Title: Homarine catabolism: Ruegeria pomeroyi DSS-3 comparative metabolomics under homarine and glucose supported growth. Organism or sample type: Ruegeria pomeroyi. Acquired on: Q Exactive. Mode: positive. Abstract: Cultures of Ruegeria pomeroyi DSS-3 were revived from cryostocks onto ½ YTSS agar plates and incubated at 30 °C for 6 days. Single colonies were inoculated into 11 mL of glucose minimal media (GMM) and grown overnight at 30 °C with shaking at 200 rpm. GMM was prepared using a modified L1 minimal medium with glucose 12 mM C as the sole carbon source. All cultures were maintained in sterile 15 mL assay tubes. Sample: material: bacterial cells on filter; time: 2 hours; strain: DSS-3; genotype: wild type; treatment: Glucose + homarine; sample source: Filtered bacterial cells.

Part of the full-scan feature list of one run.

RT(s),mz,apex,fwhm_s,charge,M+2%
587,505.0480,6.4e4,28,-,-
587,708.0734,5.9e4,33,-,-
587,452.0449,3.8e4,31,-,-
587,422.5473,3.6e4,28,-,-
587,654.0726,3.4e4,34,-,-
587,60.0674,3.2e4,10,-,-
587,165.1022,2.2e4,16,-,-
587,192.1747,2.2e4,12,-,-
588,735.9932,3.3e4,42,-,-
588,209.0429,2.6e4,29,-,-
588,127.0617,1.7e4,4,-,-
590,294.1293,3.8e4,19,-,-
590,168.9607,2.0e4,18,-,-
591,134.0965,1.9e4,14,-,-
591,312.9870,1.7e4,8,-,-
592,156.9840,6.9e4,52,-,-
592,228.2322,2.5e4,55,-,-
592,226.0532,2.1e4,12,-,-
592,154.1226,1.9e4,25,-,-
593,230.1022,7.1e4,11,-,-
593,194.0097,3.3e4,44,-,-
593,157.1700,3.0e4,50,-,-
593,137.1074,1.7e4,42,-,-
594,184.0969,4.8e4,12,-,-
594,555.5356,1.9e4,9,-,-
595,248.1259,3.2e4,9,-,-
595,158.9811,2.3e4,50,-,-
595,198.1278,1.9e4,9,-,-
595,121.0762,1.8e4,61,-,-
596,307.0831,4.3e4,9,-,-
596,391.9605,2.9e4,21,-,-
596,128.1071,2.2e4,11,-,-
596,174.1125,1.7e4,11,-,-
596,680.4797,1.6e4,11,-,-
596,141.0004,6.5e4,11,-,-
596,337.0811,4.0e4,10,-,-
596,97.0653,2.0e4,30,-,-
596,351.0314,1.7e4,4,-,-
597,106.0529,3.0e4,30,-,-
597,186.1854,1.9e4,8,-,-
